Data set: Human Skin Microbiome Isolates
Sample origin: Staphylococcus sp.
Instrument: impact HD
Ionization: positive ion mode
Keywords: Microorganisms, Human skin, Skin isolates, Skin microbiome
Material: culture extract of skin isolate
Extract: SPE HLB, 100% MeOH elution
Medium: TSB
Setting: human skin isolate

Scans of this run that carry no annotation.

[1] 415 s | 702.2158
m/z                  интенсивность (%)
149.0200             8
167.0321             6
194.9824             8
223.0468             36
224.0457             5
225.0255             21
226.0241             9
281.0364             21
284.9970             39
285.9957             13
297.0678             7
299.0496             50
300.0523             17
301.0454             11
303.0128             7
341.0048             12
355.0610             100
356.0614             30
357.0585             23
359.0214             44
360.0226             15
361.0214             9
371.0911             17
372.0966             11
373.0908             7
429.0830             20
430.0831             12
431.0775             10

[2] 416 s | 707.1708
m/z                  интенсивность (%)
223.0474             2
224.0524             1
225.0344             1
283.0365             1
284.9979             2
285.9980             2
286.9952             1
299.0485             3
300.0521             2
301.0477             2
342.0061             1
355.0613             5
356.0628             2
357.0626             6
358.0580             1
359.0177             2
360.0250             1
361.0174             2
362.0172             1
371.0944             2
373.0906             1
431.0791             1
447.1094             1
537.4811             1
538.4854             1
551.3237             1
607.3906             1
707.1698             100

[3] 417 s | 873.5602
m/z                  интенсивность (%)
286.2336             1
299.2495             1
379.2743             1
617.3173             1
631.3360             4
632.3320             1
633.3345             1
643.5324             3
644.5336             3
645.3442             3
645.5381             1
646.3448             1
659.3549             1
707.1755             1
871.4775             1
871.5301             1
873.5589             100

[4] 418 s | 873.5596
m/z                  интенсивность (%)
145.0257             1
285.2280             1
299.2466             1
437.1984             1
509.4574             1
510.4648             1
617.3068             2
618.3128             1
631.3370             4
632.3428             1
643.5276             2
644.5280             2
645.3453             5
645.5334             1
646.3596             1
659.3654             1
869.5396             1
870.5453             1
871.5623             1
873.5594             100

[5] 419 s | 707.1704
m/z                  интенсивность (%)
194.9794             5
225.0229             6
299.0464             8
299.2432             5
301.0448             6
355.0577             5
356.0591             6
357.0620             10
495.2638             17
496.2717             6
537.4821             30
538.4883             6
551.3203             14
552.3397             5
607.3818             15
608.3953             5
663.4595             8
707.1696             100

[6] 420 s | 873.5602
m/z                  интенсивность (%)
285.2304             1
286.2388             1
299.2473             2
605.2954             1
617.3117             4
618.3261             1
619.3107             1
631.3306             4
632.3312             1
643.5282             2
644.5328             2
645.3514             5
646.3511             2
659.3593             1
870.5458             1
870.6946             1
871.5667             1
873.5587             100

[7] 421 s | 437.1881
m/z                  интенсивность (%)
100.0818             6
183.1250             6
184.8686             4
229.1419             6
303.1077             12
435.2275             5
437.1892             100

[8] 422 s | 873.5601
m/z                  интенсивность (%)
236.9259             1
299.2418             1
313.2609             2
347.0918             1
379.2704             1
605.3083             1
617.3022             1
631.3349             4
632.3456             2
643.5263             5
644.5366             5
645.3463             5
645.5319             1
646.3455             1
659.3687             1
869.6716             1
870.6761             2
873.5601             100

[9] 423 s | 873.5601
m/z                  интенсивность (%)
145.0270             1
230.9792             1
284.8018             1
299.2500             1
330.9055             1
379.2781             1
380.2735             1
605.2963             1
617.3153             4
618.3125             1
631.3313             3
632.3351             2
643.5295             5
644.5267             7
645.3500             5
645.5356             1
646.3428             1
659.3575             2
660.3776             1
869.5339             1
870.5415             1
871.6030             1
871.6646             1
873.5587             100

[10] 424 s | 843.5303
m/z                  интенсивность (%)
239.2197             3
339.2811             5
353.2612             5
379.2774             8
380.2747             4
579.2815             3
605.2939             5
607.3030             3
617.5115             100
618.5146             31
619.5228             12
841.4729             3
843.5289             15

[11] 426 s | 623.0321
m/z                  интенсивность (%)
269.9229             4
287.9373             4
289.9304             6
290.9174             4
331.9440             9
351.9522             9
353.9465             4
373.9565             5
393.9637             23
395.9585             4
413.9697             14
415.9659             12
455.9825             19
457.9784             6
475.9904             23
477.9859             37
478.9851             4
540.0041             99
541.0065             9
558.0157             31
623.0320             100

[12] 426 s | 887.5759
m/z                  интенсивность (%)
194.9833             1
299.2464             1
300.2497             1
523.4681             1
524.4701             1
645.3452             8
646.3538             4
647.3450             1
686.4553             1
885.5477             1
887.5754             100

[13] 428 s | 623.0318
m/z                  интенсивность (%)
289.9321             8
290.9143             4
331.9445             11
351.9511             9
353.9474             6
373.9568             6
393.9642             24
413.9708             15
415.9667             13
455.9837             21
457.9789             6
475.9903             20
477.9862             40
478.9822             4
540.0039             100
541.0059             10
558.0151             31
623.0325             96

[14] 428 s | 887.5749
m/z                  интенсивность (%)
299.2445             1
300.2481             1
347.0859             1
524.4692             1
617.3167             1
631.3348             1
645.3468             10
646.3478             2
647.3482             1
659.3671             1
887.5748             100

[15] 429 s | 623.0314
m/z                  интенсивность (%)
269.9234             4
289.9312             6
311.9375             4
329.9478             4
331.9446             11
351.9527             8
353.9464             4
393.9637             21
395.9594             4
413.9711             14
415.9664             12
455.9820             20
457.9794             6
475.9894             19
477.9856             34
478.9834             5
540.0043             100
541.0052             9
558.0146             30
559.0170             4
623.0321             88

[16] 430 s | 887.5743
m/z                  интенсивность (%)
194.9861             1
299.2496             1
300.2523             1
365.0944             1
524.4648             1
609.2779             1
631.3240             2
632.3287             1
645.3472             6
646.3523             2
647.3481             1
659.3625             1
660.3742             1
673.3756             1
686.4450             1
887.5759             100

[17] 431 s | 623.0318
m/z                  интенсивность (%)
125.9645             4
289.9309             5
290.9160             4
331.9435             12
351.9500             8
352.9358             4
353.9461             5
373.9550             5
393.9641             24
395.9580             5
413.9694             15
415.9664             12
455.9832             17
457.9780             6
475.9884             23
477.9841             37
478.9763             4
540.0040             100
541.0042             9
558.0155             33
623.0314             92

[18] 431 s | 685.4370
m/z                  интенсивность (%)
682.2826             1
685.4361             100

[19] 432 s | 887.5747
m/z                  интенсивность (%)
194.9844             1
299.2448             1
300.2513             1
524.4810             1
609.2745             1
631.3298             2
632.3376             1
645.3444             5
646.3441             2
659.3609             1
887.5743             100

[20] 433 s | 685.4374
m/z                  интенсивность (%)
311.2859             1
685.4365             100

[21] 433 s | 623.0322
m/z                  интенсивность (%)
289.9316             7
331.9441             11
351.9506             8
353.9477             4
393.9628             19
413.9702             12
415.9659             12
455.9832             17
457.9789             6
475.9883             24
477.9845             37
540.0035             99
541.0064             9
558.0148             32
623.0310             100

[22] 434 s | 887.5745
m/z                  интенсивность (%)
194.9855             2
365.0942             1
523.4760             1
609.2776             1
631.3340             4
645.3397             5
646.3520             2
659.3590             1
685.4244             1
717.4631             1
804.4890             1
887.5739             100

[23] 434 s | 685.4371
m/z                  интенсивность (%)
685.4363             100

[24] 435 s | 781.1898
m/z                  интенсивность (%)
73.0123              3
122.0701             3
167.0334             1
184.0536             3
223.0475             4
224.0481             1
225.0283             3
284.9954             3
299.0513             6
300.0505             3
301.0470             3
355.0616             9
356.0637             7
357.0604             9
358.0567             2
359.0196             4
360.0248             3
361.0188             3
371.0980             3
372.0934             2
373.0891             2
429.0810             2
430.0834             2
431.0854             3
432.0803             1
551.3318             3
663.4504             2
781.1908             100

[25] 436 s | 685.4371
m/z                  интенсивность (%)
311.2829             1
685.4373             100

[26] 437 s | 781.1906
m/z                  интенсивность (%)
105.0404             2
122.0707             2
184.0526             3
223.0473             6
224.0489             3
225.0291             3
284.9971             8
285.9970             3
286.9965             3
297.0687             2
299.0478             8
300.0542             5
301.0464             6
355.0609             10
356.0596             11
357.0591             15
358.0594             4
359.0188             7
360.0215             5
361.0191             5
371.0920             4
372.0937             3
373.0895             3
429.0816             3
431.0772             2
551.3297             3
663.4642             3
781.1896             100

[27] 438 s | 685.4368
m/z                  интенсивность (%)
685.4372             100

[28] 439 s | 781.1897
m/z                  интенсивность (%)
122.0696             9
124.0587             5
223.0485             3
225.0401             3
226.0296             3
281.0364             3
285.9972             4
286.9961             3
299.0482             7
300.0607             3
301.0497             3
343.0106             3
355.0580             10
356.0602             10
357.0558             6
358.0549             3
359.0203             7
360.0219             5
361.0143             4
373.0849             4
430.0792             3
431.0894             4
495.2717             6
551.3260             4
607.3953             4
617.5177             3
663.4490             3
781.1909             100

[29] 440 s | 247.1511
m/z                  интенсивность (%)
83.0279              4
98.0305              3
107.0306             5
120.0538             7
124.0604             100
125.0639             5
148.0626             23
149.0606             2
154.0520             3
165.0911             12
189.0934             2

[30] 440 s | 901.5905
m/z                  интенсивность (%)
299.2455             1
300.2494             1
313.2628             1
538.5033             1
617.3152             1
631.3243             2
632.3484             1
645.3457             4
646.3441             2
659.3614             2
673.3794             1
685.4523             1
901.5900             100

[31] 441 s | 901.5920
m/z                  интенсивность (%)
299.2496             1
347.0946             1
617.3142             2
618.3172             1
631.3342             1
645.3471             4
646.3481             1
647.3459             1
659.3616             2
660.3569             1
660.3961             1
673.3792             1
685.4370             1
687.3840             1
901.5912             100

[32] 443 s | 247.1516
m/z                  интенсивность (%)
65.9995              3
83.0275              4
103.0244             2
107.0313             8
120.0529             5
121.0574             3
124.0605             100
125.0637             6
148.0629             26
149.0671             3
154.0508             4
165.0920             11

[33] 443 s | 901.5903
m/z                  интенсивность (%)
145.0278             1
299.2480             1
313.2612             1
537.4922             1
538.4900             1
617.3105             1
618.3181             1
631.3270             1
645.3469             5
646.3534             2
659.3623             3
660.3614             1
901.5907             100

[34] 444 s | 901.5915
m/z                  интенсивность (%)
299.2490             1
313.2633             1
538.4828             1
617.3133             2
645.3473             6
646.3464             2
659.3608             2
687.3959             1
901.5896             100

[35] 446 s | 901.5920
m/z                  интенсивность (%)
122.0662             1
299.2450             1
314.2695             1
365.1046             1
538.4836             2
617.3220             1
645.3480             6
646.3447             1
659.3592             2
901.5900             100

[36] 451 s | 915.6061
m/z                  интенсивность (%)
299.2509             1
300.2533             1
327.2802             1
552.5127             1
645.3447             5
646.3530             2
673.3749             3
674.3853             1
915.6083             100

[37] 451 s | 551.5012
m/z                  интенсивность (%)
83.0508              18
95.0567              29
109.0729             33
123.0928             29
137.1091             18
217.1074             19
223.0497             16
229.1382             43
282.2640             20
296.3178             17
299.2470             25
313.2620             35
327.2785             27
537.4938             21
549.3441             18
551.5006             100

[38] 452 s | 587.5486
m/z                  интенсивность (%)
123.0180             2
309.9388             2
319.1541             2
437.1841             4
558.0116             10
585.4551             3
587.5464             100

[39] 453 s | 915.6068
m/z                  интенсивность (%)
299.2482             1
327.2773             1
551.5007             1
645.3495             5
646.3530             2
647.3452             1
673.3763             2
674.3728             1
915.6063             100

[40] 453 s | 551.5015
m/z                  интенсивность (%)
85.0684              23
95.0539              61
109.0720             54
111.0911             18
123.0917             16
137.1062             18
183.1299             19
229.1382             52
296.3240             17
298.3305             28
549.3937             17
551.4987             100

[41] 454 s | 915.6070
m/z                  интенсивность (%)
198.9519             1
285.2269             1
299.2477             1
341.2923             1
551.5052             1
631.3267             3
632.3427             1
645.3417             4
646.3343             1
673.3738             2
687.3983             1
856.2213             1
915.6076             100

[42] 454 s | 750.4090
m/z                  интенсивность (%)
198.9544             1
521.2215             1
653.3185             2
693.3494             2
695.3526             1
709.3833             100
710.3873             49
711.3819             50
712.3864             19
713.3803             3
750.4073             1

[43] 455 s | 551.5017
m/z                  интенсивность (%)
71.0510              18
83.0546              17
86.0647              16
95.0567              20
111.0880             16
123.0896             17
211.1229             21
229.1377             30
296.3203             16
298.3344             27
313.2641             20
551.5078             100

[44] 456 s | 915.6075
m/z                  интенсивность (%)
194.9834             1
285.2284             1
299.2463             1
327.2750             1
341.2971             1
551.5093             1
617.3154             1
631.3281             3
632.3338             2
645.3468             3
646.3446             1
673.3858             2
674.4057             1
687.3928             2
744.5184             1
855.2128             1
915.6064             100

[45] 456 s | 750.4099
m/z                  интенсивность (%)
198.9550             1
693.3513             4
694.3512             2
695.3514             2
709.3822             100
710.2738             1
710.3856             58
711.2914             1
711.3819             59
712.3842             21
713.3853             4
750.4172             2

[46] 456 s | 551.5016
m/z                  интенсивность (%)
95.0551              27
97.0713              22
229.1394             65
283.2491             24
551.5003             100

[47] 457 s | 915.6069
m/z                  интенсивность (%)
328.2816             1
617.3220             1
631.3270             4
632.3341             1
633.3398             1
645.3472             4
646.3460             1
647.3607             1
659.3581             1
673.3757             2
687.4023             1
855.2150             1
856.2017             1
915.6061             100

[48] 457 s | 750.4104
m/z                  интенсивность (%)
693.3502             3
695.3481             2
709.3827             100
710.3879             52
711.3818             48
712.3860             22
713.3888             4

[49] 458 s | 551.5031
m/z                  интенсивность (%)
95.0539              24
109.0745             18
183.1275             17
229.1375             27
230.1380             17
298.3314             21
326.2014             19
551.5007             100

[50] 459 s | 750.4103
m/z                  интенсивность (%)
693.3519             3
695.3585             1
709.3824             100
710.3864             53
711.3825             58
712.3854             21
713.3862             3
750.4176             2

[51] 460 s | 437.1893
m/z                  интенсивность (%)
184.8716             6
251.1100             5
267.0976             11
437.1867             100
